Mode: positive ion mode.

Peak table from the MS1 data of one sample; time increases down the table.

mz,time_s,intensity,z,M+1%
519.464,973,9.0e1,-,-
539.543,973,8.0e1,-,-
435.374,973,7.5e1,-,-
699.608,973,6.1e1,-,-
217.108,973,5.6e1,-,-
434.364,973,5.5e1,-,-
141.962,974,1.0e2,-,-
557.462,974,9.2e1,-,-
509.487,974,8.8e1,-,-
585.495,974,8.6e1,-,-
598.518,974,7.5e1,-,-
619.598,974,6.6e1,-,-
676.663,974,6.2e1,-,-
674.658,974,6.0e1,-,-
678.689,974,5.6e1,-,-
726.636,974,5.1e1,-,-
460.382,974,4.6e1,-,-
322.298,974,4.6e1,-,-
625.660,974,3.0e1,-,-
520.480,974,1.1e2,-,-
537.512,974,1.0e2,-,-
540.442,974,9.1e1,-,-
380.331,974,8.5e1,-,-
515.424,974,7.0e1,-,-
516.435,974,6.3e1,-,-
355.297,974,5.3e1,-,-
371.283,974,4.9e1,-,-
486.402,974,4.6e1,-,-
744.587,974,4.6e1,-,-
732.595,974,3.6e1,-,-
686.200,974,3.3e1,-,-
568.581,975,1.1e2,-,-
636.635,975,8.7e1,-,-
449.387,975,8.1e1,-,-
475.394,975,7.8e1,-,-
492.445,975,7.6e1,-,-
567.573,975,7.5e1,-,-
439.395,975,7.2e1,-,-
448.382,975,5.8e1,-,-
471.368,975,5.1e1,-,-
514.536,975,3.2e1,-,-
491.429,975,9.3e1,-,-
443.338,975,8.6e1,-,-
377.298,975,8.0e1,-,-
648.646,975,7.6e1,-,-
476.419,975,7.4e1,-,-
409.354,975,4.9e1,-,-
521.483,976,1.1e2,-,-
591.554,976,1.0e2,-,-
628.544,976,9.9e1,-,-
338.341,976,5.3e1,-,-
610.188,976,4.9e1,-,-
352.305,976,4.6e1,-,-
537.506,976,1.1e2,-,-
571.475,976,1.0e2,-,-
546.493,976,1.0e2,-,-
480.438,976,9.7e1,-,-
618.598,976,9.6e1,-,-
530.452,976,8.2e1,-,-
703.557,976,7.0e1,-,-
630.485,976,5.9e1,-,-
672.637,976,5.5e1,-,-
365.288,976,5.5e1,-,-
697.592,976,4.9e1,-,-
533.367,976,4.5e1,-,-
420.354,976,3.9e1,-,-
704.704,976,3.8e1,-,-
215.128,976,3.4e1,-,-
576.429,976,2.9e1,-,-
521.474,977,9.5e1,-,-
605.567,977,9.5e1,-,-
553.549,977,9.1e1,-,-
543.450,977,9.1e1,-,-
659.534,977,8.9e1,-,-
579.560,977,8.0e1,-,-
367.315,977,6.5e1,-,-
609.616,977,6.0e1,-,-
426.402,977,5.2e1,-,-
349.291,977,4.6e1,-,-
655.555,977,4.2e1,-,-
513.530,977,3.0e1,-,-
616.472,977,1.0e2,-,-
565.543,977,1.0e2,-,-
540.455,977,7.0e1,-,-
613.514,977,7.0e1,-,-
715.600,977,3.6e1,-,-
756.640,977,3.3e1,-,-
359.237,977,3.1e1,-,-
479.427,978,9.3e1,-,-
601.517,978,9.1e1,-,-
642.219,978,8.5e1,-,-
599.508,978,8.1e1,-,-
643.220,978,6.4e1,1,65
486.393,978,5.5e1,-,-
664.673,978,5.0e1,-,-
223.993,978,4.1e1,-,-
381.323,978,3.8e1,-,-
431.335,978,3.7e1,-,-
341.279,978,3.4e1,-,-
632.610,978,9.1e1,-,-
481.443,978,8.3e1,-,-
435.370,978,8.0e1,-,-
515.431,978,7.3e1,-,-
476.410,978,7.2e1,-,-
676.667,978,6.2e1,-,-
483.464,978,5.9e1,-,-
102.084,978,5.6e1,-,-
103.959,978,5.4e1,-,-
744.599,978,4.2e1,-,-
1013.705,978,3.6e1,-,-
528.554,978,3.5e1,-,-
602.563,979,1.0e2,-,-
487.385,979,9.7e1,-,-
519.456,979,9.1e1,-,-
613.526,979,7.3e1,-,-
453.416,979,6.5e1,-,-
589.547,979,6.4e1,-,-
714.590,979,6.0e1,-,-
554.446,979,5.5e1,-,-
313.235,979,5.5e1,-,-
457.353,979,4.8e1,-,-
751.530,979,4.8e1,-,-
508.485,979,1.1e2,-,-
433.359,979,6.6e1,-,-
429.321,979,6.5e1,-,-
426.394,979,5.8e1,-,-
617.586,979,5.8e1,-,-
313.239,979,5.7e1,-,-
382.345,979,5.1e1,-,-
611.189,979,3.8e1,-,-
681.586,979,3.1e1,-,-
513.419,980,9.9e1,-,-
535.486,980,8.6e1,-,-
616.588,980,8.3e1,-,-
421.355,980,7.3e1,-,-
969.683,980,6.3e1,1,68
349.300,980,5.0e1,-,-
444.352,980,4.9e1,-,-
574.539,980,1.0e2,-,-
479.417,980,9.6e1,-,-
517.435,980,8.9e1,-,-
451.398,980,8.4e1,-,-
591.568,980,7.4e1,-,-
512.524,980,7.2e1,-,-
581.587,980,7.1e1,-,-
567.566,980,7.1e1,-,-
672.522,980,5.8e1,-,-
369.308,980,3.3e1,-,-
491.414,981,1.1e2,-,-
532.470,981,9.1e1,-,-
712.629,981,6.2e1,-,-
747.580,981,4.7e1,-,-
978.729,981,3.9e1,-,-
423.360,981,1.1e2,-,-
447.360,981,9.9e1,-,-
622.625,981,9.4e1,-,-
543.443,981,8.8e1,-,-
558.491,981,8.4e1,-,-
964.723,981,8.4e1,1,53
505.443,981,8.2e1,-,-
464.410,981,7.7e1,-,-
422.372,981,7.7e1,-,-
607.609,981,7.1e1,-,-
577.556,981,6.8e1,-,-
367.313,981,6.2e1,-,-
617.483,981,5.5e1,-,-
637.553,981,4.1e1,-,-
655.283,982,9.0e1,1,63
408.365,982,7.9e1,-,-
421.358,982,7.3e1,-,-
477.413,982,7.2e1,-,-
412.389,982,6.0e1,-,-
715.588,982,4.7e1,-,-
621.425,982,4.1e1,-,-
353.289,982,3.4e1,-,-
749.552,982,3.1e1,-,-
182.194,982,2.9e1,-,-
925.657,982,1.1e2,-,-
513.411,982,9.5e1,-,-
579.575,982,8.9e1,-,-
509.480,982,8.5e1,-,-
525.510,982,8.4e1,-,-
605.583,982,6.5e1,-,-
516.446,982,5.9e1,-,-
195.125,982,3.8e1,-,-
717.583,982,3.8e1,-,-
370.344,982,3.4e1,-,-
470.360,982,3.2e1,-,-
499.408,983,7.7e1,-,-
336.312,983,6.3e1,-,-
471.373,983,5.7e1,-,-
470.470,983,3.8e1,-,-
514.523,983,3.4e1,-,-
453.401,983,7.0e1,-,-
497.478,983,6.7e1,-,-
610.636,983,6.6e1,-,-
217.109,983,5.4e1,-,-
571.471,984,1.1e2,-,-
926.644,984,8.4e1,-,-
478.428,984,7.9e1,-,-
